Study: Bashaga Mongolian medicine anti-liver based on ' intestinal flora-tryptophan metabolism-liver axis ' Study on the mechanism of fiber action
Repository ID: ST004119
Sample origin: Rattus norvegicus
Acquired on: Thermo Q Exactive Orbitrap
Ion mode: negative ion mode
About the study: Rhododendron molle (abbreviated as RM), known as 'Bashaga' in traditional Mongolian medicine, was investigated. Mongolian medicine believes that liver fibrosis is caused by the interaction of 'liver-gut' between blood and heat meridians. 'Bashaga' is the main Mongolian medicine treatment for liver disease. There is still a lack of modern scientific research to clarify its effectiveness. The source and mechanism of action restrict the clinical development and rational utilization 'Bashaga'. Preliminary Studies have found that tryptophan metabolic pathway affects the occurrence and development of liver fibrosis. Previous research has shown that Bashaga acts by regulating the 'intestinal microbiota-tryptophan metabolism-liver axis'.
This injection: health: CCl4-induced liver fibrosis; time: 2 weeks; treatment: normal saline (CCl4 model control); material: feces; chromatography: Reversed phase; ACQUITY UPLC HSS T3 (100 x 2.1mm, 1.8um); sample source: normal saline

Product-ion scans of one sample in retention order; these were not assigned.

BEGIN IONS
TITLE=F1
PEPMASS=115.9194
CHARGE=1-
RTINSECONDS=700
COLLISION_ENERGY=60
99.9244 100
100.9245 8
115.9195 12
END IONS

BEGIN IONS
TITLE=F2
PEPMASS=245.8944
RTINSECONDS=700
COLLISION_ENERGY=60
61.9869 100
END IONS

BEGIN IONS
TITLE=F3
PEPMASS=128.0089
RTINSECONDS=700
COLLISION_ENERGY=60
50.9450 42
63.0576 48
99.9243 100
END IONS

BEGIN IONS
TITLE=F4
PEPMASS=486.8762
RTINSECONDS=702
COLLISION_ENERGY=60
71.0754 80
146.1823 82
272.1671 96
457.8795 100
END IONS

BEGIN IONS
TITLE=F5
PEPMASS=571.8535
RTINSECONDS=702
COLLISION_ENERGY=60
84.3099 49
92.3441 100
152.8270 50
163.7585 52
171.2126 54
189.5392 53
END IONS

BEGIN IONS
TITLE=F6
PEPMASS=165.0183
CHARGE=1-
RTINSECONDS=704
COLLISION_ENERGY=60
66.0084 100
69.9904 12
89.9239 14
111.8884 12
END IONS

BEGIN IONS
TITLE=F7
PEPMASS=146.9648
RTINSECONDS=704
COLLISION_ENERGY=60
61.9870 100
END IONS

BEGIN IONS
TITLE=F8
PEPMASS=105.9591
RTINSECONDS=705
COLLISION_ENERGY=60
64.0053 3
65.0127 4
94.9647 3
105.9590 100
END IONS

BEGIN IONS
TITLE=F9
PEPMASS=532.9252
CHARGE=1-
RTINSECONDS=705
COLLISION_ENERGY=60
51.9333 22
58.4307 27
65.4111 24
75.3667 25
83.8137 24
92.3394 100
92.3456 54
116.2282 33
147.9434 28
203.5374 32
207.6041 33
298.3862 31
362.7295 30
END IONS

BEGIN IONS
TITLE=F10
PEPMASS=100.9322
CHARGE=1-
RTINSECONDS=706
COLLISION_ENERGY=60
99.9244 100
100.9246 7
100.9322 9
100.9596 7
END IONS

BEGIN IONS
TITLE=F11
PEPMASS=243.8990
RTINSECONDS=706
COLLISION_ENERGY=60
61.9869 100
89.9244 2
END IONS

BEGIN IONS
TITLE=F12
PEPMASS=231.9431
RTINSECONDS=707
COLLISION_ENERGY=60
61.9869 100
END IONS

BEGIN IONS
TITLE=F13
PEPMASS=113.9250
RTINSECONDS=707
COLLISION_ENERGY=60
97.9299 100
113.9249 24
END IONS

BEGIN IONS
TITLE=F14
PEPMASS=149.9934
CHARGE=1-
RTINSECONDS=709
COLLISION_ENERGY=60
57.8597 38
58.3749 40
61.9871 47
63.9912 76
82.2301 44
92.3398 100
92.3448 73
95.5323 47
114.0669 42
134.4182 50
144.7602 47
END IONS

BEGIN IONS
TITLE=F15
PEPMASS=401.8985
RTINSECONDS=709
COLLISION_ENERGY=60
61.9869 100
92.3410 3
END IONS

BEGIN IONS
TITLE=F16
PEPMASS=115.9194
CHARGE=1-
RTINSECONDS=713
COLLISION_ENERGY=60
99.9244 100
100.9245 8
115.9194 12
END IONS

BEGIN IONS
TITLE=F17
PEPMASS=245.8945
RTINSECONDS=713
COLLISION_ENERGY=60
61.9869 100
121.9181 2
END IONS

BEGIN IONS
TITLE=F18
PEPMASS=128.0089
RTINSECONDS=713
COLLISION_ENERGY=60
55.3761 38
58.3280 50
61.0932 48
62.1062 49
64.8201 50
92.3412 100
99.9246 57
103.4437 58
END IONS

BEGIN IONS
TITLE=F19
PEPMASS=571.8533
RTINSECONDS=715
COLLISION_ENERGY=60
85.1218 74
98.8697 82
117.1071 90
394.8465 94
411.1233 100
END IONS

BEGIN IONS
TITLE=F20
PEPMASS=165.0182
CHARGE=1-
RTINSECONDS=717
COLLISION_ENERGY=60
66.0083 100
79.0825 8
89.9239 14
120.0241 9
158.2045 10
END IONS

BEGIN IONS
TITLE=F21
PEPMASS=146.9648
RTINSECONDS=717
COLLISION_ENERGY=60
61.9870 100
END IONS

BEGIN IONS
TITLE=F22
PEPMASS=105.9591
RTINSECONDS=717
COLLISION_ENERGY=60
55.4935 1
63.4783 2
65.0130 7
73.3562 2
92.3435 10
105.9590 100
END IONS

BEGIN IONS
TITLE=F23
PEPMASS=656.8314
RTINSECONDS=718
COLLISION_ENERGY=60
100.9143 80
131.9303 71
319.2263 77
521.0395 100
END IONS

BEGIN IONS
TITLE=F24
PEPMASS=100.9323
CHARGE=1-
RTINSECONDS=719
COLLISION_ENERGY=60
99.9244 100
100.9246 7
100.9322 7
100.9595 9
END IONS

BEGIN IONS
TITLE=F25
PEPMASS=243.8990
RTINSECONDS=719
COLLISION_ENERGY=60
61.9869 100
89.9245 3
119.9229 2
END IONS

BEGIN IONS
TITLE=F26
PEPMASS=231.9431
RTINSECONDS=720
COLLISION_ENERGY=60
61.9869 100
END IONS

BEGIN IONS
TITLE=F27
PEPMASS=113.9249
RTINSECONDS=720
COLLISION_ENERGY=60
97.9299 100
113.9249 24
END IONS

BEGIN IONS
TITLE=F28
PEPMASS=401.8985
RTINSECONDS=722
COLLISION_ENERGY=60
61.9869 100
END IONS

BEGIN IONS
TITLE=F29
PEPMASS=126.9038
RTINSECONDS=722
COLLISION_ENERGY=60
56.4023 3
60.8463 3
62.0093 3
64.1813 3
76.0664 3
96.3899 3
114.5921 3
126.9037 100
END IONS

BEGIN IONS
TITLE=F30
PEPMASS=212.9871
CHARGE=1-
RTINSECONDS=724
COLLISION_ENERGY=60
51.9334 19
59.4942 19
61.9867 48
71.5539 19
80.0252 25
92.3438 100
111.5197 22
138.3338 21
END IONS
